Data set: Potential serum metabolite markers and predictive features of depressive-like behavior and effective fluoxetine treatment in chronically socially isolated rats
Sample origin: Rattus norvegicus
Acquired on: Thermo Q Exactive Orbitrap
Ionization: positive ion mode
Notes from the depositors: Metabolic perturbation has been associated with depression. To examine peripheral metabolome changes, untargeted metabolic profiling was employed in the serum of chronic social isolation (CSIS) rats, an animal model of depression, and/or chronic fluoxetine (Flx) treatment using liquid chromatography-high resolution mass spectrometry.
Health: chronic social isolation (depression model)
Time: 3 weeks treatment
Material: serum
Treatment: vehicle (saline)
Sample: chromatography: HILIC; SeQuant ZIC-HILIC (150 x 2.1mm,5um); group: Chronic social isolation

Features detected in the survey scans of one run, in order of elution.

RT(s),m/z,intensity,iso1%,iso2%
1213,123.0487,3.5e4,-,-
1217,105.0422,7.3e5,-,-
1217,193.9733,1.6e5,-,-
1217,225.0289,4.3e4,-,-
1217,370.9561,2.9e4,-,-
1217,237.9994,2.3e4,-,-
1217,223.0579,2.3e4,-,-
1220,122.5469,2.9e5,-,-
1220,185.0234,9.1e4,-,-
1220,83.0520,6.0e4,-,-
1220,170.1284,3.3e4,-,-
1223,118.0860,1.3e6,-,-
1223,64.0159,9.2e5,-,-
1223,84.0572,4.5e5,-,-
1223,60.0446,2.4e5,-,-
1223,103.1228,1.8e5,-,-
1223,83.0517,7.7e4,-,-
1223,81.0424,4.0e4,-,-
1223,141.0656,3.0e4,-,-
1223,127.0499,2.6e4,-,-
1223,269.2103,2.5e4,-,-
1223,252.1257,2.3e4,-,-
1226,123.0913,3.1e4,-,-
1226,168.0652,2.6e4,-,-
1230,97.0394,6.6e4,-,-
1230,264.9601,3.3e4,-,-
1230,100.0787,2.5e4,-,-
1230,238.0816,2.4e4,-,-
1233,114.0660,5.2e5,-,-
1233,130.1588,5.1e5,-,-
1233,128.0704,3.2e5,-,-
1233,102.0548,2.8e5,-,-
1233,141.1132,2.8e5,-,-
1233,79.0290,1.8e5,-,-
1233,189.0729,8.0e4,-,-
1233,332.9472,2.6e4,-,-
1233,288.9210,2.4e4,-,-
1233,192.1016,2.1e4,-,-
1236,144.9819,6.5e5,-,-
1236,168.0385,1.8e5,11,-
1236,110.0599,1.1e5,-,-
1236,222.0675,5.9e4,-,-
1236,160.1806,4.4e4,-,-
1236,83.0400,4.3e4,-,-
1236,170.1172,2.3e4,-,-
1236,83.0443,2.3e4,-,-
1243,274.1390,8.0e4,-,-
1253,141.1132,2.6e5,-,-
1253,83.0680,6.5e4,-,-
1253,413.2650,5.4e4,-,-
1253,121.9741,2.2e4,-,-
1253,117.0656,2.1e4,-,-
1256,105.0422,9.9e5,-,-
1256,114.0660,4.7e5,-,-
1256,139.0176,3.1e5,-,-
1256,70.0651,1.3e5,-,-
1256,132.0029,3.0e4,-,-
1259,218.1609,4.1e4,-,-
1263,226.0116,1.5e5,-,-
1263,103.9550,6.7e4,-,-
1263,196.0037,6.6e4,-,-
1266,197.0005,1.7e6,5,15
1266,154.9899,9.1e5,-,-
1266,110.0199,4.9e5,-,-
1266,224.0112,4.7e5,-,-
1266,138.9951,3.9e5,-,-
1266,139.9876,3.2e5,-,-
1266,196.0164,2.1e5,-,-
1266,180.9895,2.1e5,-,-
1266,181.0141,1.9e5,-,-
1266,181.9879,1.9e5,-,-
1266,141.9579,1.7e5,-,-
1266,180.0215,1.4e5,-,-
1266,200.9962,1.2e5,-,-
1266,169.9770,1.1e5,-,-
1266,153.0107,1.1e5,-,-
1266,141.9831,1.1e5,-,-
1266,186.9807,1.1e5,-,-
1266,195.0052,1.0e5,-,-
1266,155.9735,9.7e4,-,-
1266,157.0057,8.1e4,-,-
1266,128.9505,6.8e4,-,-
1266,201.9905,6.6e4,-,-
1266,113.9632,6.6e4,-,-
1266,137.9872,6.0e4,-,-
1266,228.0070,5.7e4,-,-
1266,238.0269,5.6e4,-,-
1266,152.9945,5.3e4,-,-
1266,111.9842,4.0e4,-,-
1266,209.9457,3.9e4,-,-
1266,172.9560,2.3e4,-,-
1269,216.0063,2.5e4,-,-
1273,64.0159,9.0e5,-,-
1273,114.0660,4.4e5,-,-
1273,238.0822,3.2e4,-,-
1273,81.0471,3.0e4,-,-
1276,84.0572,4.0e5,-,-
1276,89.1069,1.8e5,-,-
1276,132.9869,2.1e4,-,-
1279,102.0548,2.6e5,-,-
